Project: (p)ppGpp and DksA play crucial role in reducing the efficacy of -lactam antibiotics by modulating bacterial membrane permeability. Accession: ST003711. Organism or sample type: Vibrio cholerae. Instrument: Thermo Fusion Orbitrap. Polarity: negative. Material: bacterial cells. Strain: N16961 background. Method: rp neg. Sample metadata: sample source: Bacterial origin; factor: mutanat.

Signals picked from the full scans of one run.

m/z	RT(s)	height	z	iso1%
565.011	574	3.5e4	-	-
531.026	574	3.3e4	-	-
352.984	574	3.2e4	-	-
497.004	574	3.1e4	-	-
428.997	574	3.0e4	-	-
579.027	574	3.0e4	-	-
514.995	574	2.9e4	-	-
427.001	574	2.7e4	-	-
387.006	574	2.5e4	-	-
585.017	574	2.3e4	-	-
513.035	574	2.3e4	-	-
597.054	574	2.2e4	-	-
478.995	574	2.1e4	-	-
407.014	574	2.1e4	-	-
401.022	574	2.1e4	-	-
517.030	574	1.9e4	-	-
461.023	574	1.9e4	-	-
641.024	574	1.7e4	-	-
536.981	574	1.5e4	-	-
691.021	574	1.5e4	-	-
577.031	574	1.5e4	-	-
474.982	574	1.4e4	-	-
157.012	576	3.4e4	-	-
508.986	576	3.2e4	-	-
404.997	576	3.0e4	-	-
629.024	576	2.9e4	-	-
632.999	576	2.6e4	-	-
431.012	576	2.4e4	-	-
481.029	576	2.3e4	-	-
395.012	576	2.3e4	-	-
439.019	576	2.2e4	-	-
459.007	576	2.2e4	-	-
547.057	576	2.0e4	-	-
535.021	576	2.0e4	-	-
693.037	576	1.9e4	-	-
567.027	576	1.9e4	-	-
433.028	576	1.5e4	-	-
489.035	576	1.4e4	-	-
380.979	576	1.4e4	-	-
511.001	577	3.3e4	-	-
615.045	577	3.3e4	-	-
471.008	577	3.0e4	-	-
518.990	577	2.9e4	-	-
368.979	577	2.9e4	-	-
482.989	577	2.8e4	-	-
550.996	577	2.8e4	-	-
479.014	577	2.7e4	-	-
444.992	577	2.7e4	-	-
553.011	577	2.7e4	-	-
521.005	577	2.7e4	-	-
384.990	577	2.6e4	-	-
507.026	577	2.5e4	-	-
538.996	577	2.4e4	-	-
438.983	577	2.3e4	-	-
661.030	577	2.3e4	-	-
577.011	577	2.3e4	-	-
611.033	577	2.2e4	-	-
545.042	577	2.2e4	-	-
476.998	577	2.2e4	-	-
326.904	577	2.1e4	-	-
525.035	577	2.0e4	-	-
530.989	577	2.0e4	-	-
523.020	577	1.9e4	-	-
491.014	577	1.9e4	-	-
493.029	577	1.9e4	-	-
825.471	577	1.9e4	-	-
644.999	577	1.7e4	-	-
675.045	577	1.7e4	-	-
418.976	577	1.6e4	-	-
593.043	577	1.6e4	-	-
180.900	577	1.3e4	-	-
416.997	579	3.3e4	-	-
449.003	579	3.2e4	-	-
348.990	579	3.0e4	-	-
493.010	579	3.0e4	-	-
561.017	579	2.9e4	-	-
647.051	579	2.7e4	-	-
413.004	579	2.6e4	-	-
451.018	579	2.5e4	-	-
526.995	579	2.4e4	-	-
412.985	579	2.4e4	-	-
456.992	579	2.3e4	-	-
320.978	579	2.0e4	-	-
477.017	579	1.9e4	-	-
476.980	579	1.8e4	-	-
577.048	579	1.7e4	-	-
495.027	579	1.7e4	-	-
659.051	579	1.6e4	-	-
549.036	579	1.4e4	-	-
457.009	581	2.9e4	-	-
647.015	581	2.7e4	-	-
414.982	581	2.6e4	-	-
461.004	581	2.6e4	-	-
506.989	581	2.3e4	-	-
659.015	581	1.9e4	-	-
160.842	581	1.9e4	-	-
162.839	581	1.7e4	-	-
673.030	581	1.5e4	-	-
498.984	581	1.5e4	-	-
581.043	581	1.5e4	-	-
665.041	583	3.4e4	-	-
564.992	583	3.0e4	-	-
488.999	583	2.7e4	-	-
450.983	583	2.5e4	-	-
425.004	583	2.3e4	-	-
558.983	583	2.2e4	-	-
446.988	583	2.2e4	-	-
543.026	583	2.0e4	-	-
462.982	583	1.6e4	-	-
160.976	583	1.6e4	-	-
729.018	583	1.5e4	-	-
228.991	583	1.4e4	-	-
473.023	583	1.4e4	-	-
547.001	585	3.4e4	-	-
701.023	585	3.4e4	-	-
590.989	585	3.1e4	-	-
563.032	585	3.0e4	-	-
511.020	585	2.8e4	-	-
665.005	585	2.7e4	-	-
525.016	585	2.5e4	-	-
520.986	585	2.5e4	-	-
509.004	585	2.4e4	-	-
679.021	585	2.4e4	-	-
593.024	585	2.2e4	-	-
489.016	585	2.2e4	-	-
557.023	585	2.2e4	-	-
679.057	585	2.0e4	-	-
697.011	585	2.0e4	-	-
539.032	585	2.0e4	-	-
627.045	585	2.0e4	-	-
568.987	585	1.9e4	-	-
471.025	585	1.7e4	-	-
521.023	585	1.6e4	-	-
614.989	585	1.6e4	-	-
621.036	585	1.6e4	-	-
402.981	585	1.3e4	-	-
641.060	585	1.2e4	-	-
631.020	586	3.4e4	-	-
487.000	586	3.3e4	-	-
529.011	586	3.2e4	-	-
410.987	586	3.1e4	-	-
513.016	586	2.7e4	-	-
595.039	586	2.6e4	-	-
715.039	586	2.5e4	-	-
501.016	586	2.4e4	-	-
533.022	586	2.4e4	-	-
733.029	586	2.4e4	-	-
545.005	586	2.4e4	-	-
527.014	586	2.3e4	-	-
512.998	586	2.3e4	-	-
620.998	586	2.0e4	-	-
580.987	586	1.6e4	-	-
579.064	586	1.6e4	-	-
661.066	586	1.5e4	-	-
608.999	586	1.3e4	-	-
454.994	588	3.5e4	-	-
579.008	588	3.2e4	-	-
649.011	588	3.0e4	-	-
613.029	588	2.8e4	-	-
600.993	588	2.6e4	-	-
645.036	588	2.5e4	-	-
634.995	588	2.4e4	-	-
603.008	588	2.3e4	-	-
609.017	588	2.1e4	-	-
602.989	588	2.1e4	-	-
571.002	588	2.1e4	-	-
589.029	588	2.1e4	-	-
677.042	588	2.1e4	-	-
627.008	588	2.0e4	-	-
629.005	588	2.0e4	-	-
500.979	588	2.0e4	-	-
398.987	588	2.0e4	-	-
713.023	588	1.9e4	-	-
258.916	588	1.8e4	-	-
553.029	588	1.7e4	-	-
588.992	588	1.7e4	-	-
650.990	588	1.7e4	-	-
593.005	588	1.7e4	-	-
653.005	588	1.7e4	-	-
639.027	588	1.6e4	-	-
631.003	588	1.6e4	-	-
704.998	588	1.4e4	-	-
677.005	588	1.3e4	-	-
475.000	590	2.9e4	-	-
596.998	590	2.7e4	-	-
695.033	590	2.5e4	-	-
562.995	590	2.4e4	-	-
528.992	590	2.4e4	-	-
495.008	590	2.3e4	-	-
499.002	590	2.2e4	-	-
459.327	590	2.2e4	-	-
559.002	590	2.2e4	-	-
635.015	590	2.2e4	-	-
541.010	590	2.1e4	-	-
559.021	590	2.1e4	-	-
539.013	590	2.1e4	-	-
442.995	590	2.1e4	-	-
532.986	590	2.1e4	-	-
494.988	590	2.0e4	-	-
711.027	590	2.0e4	-	-
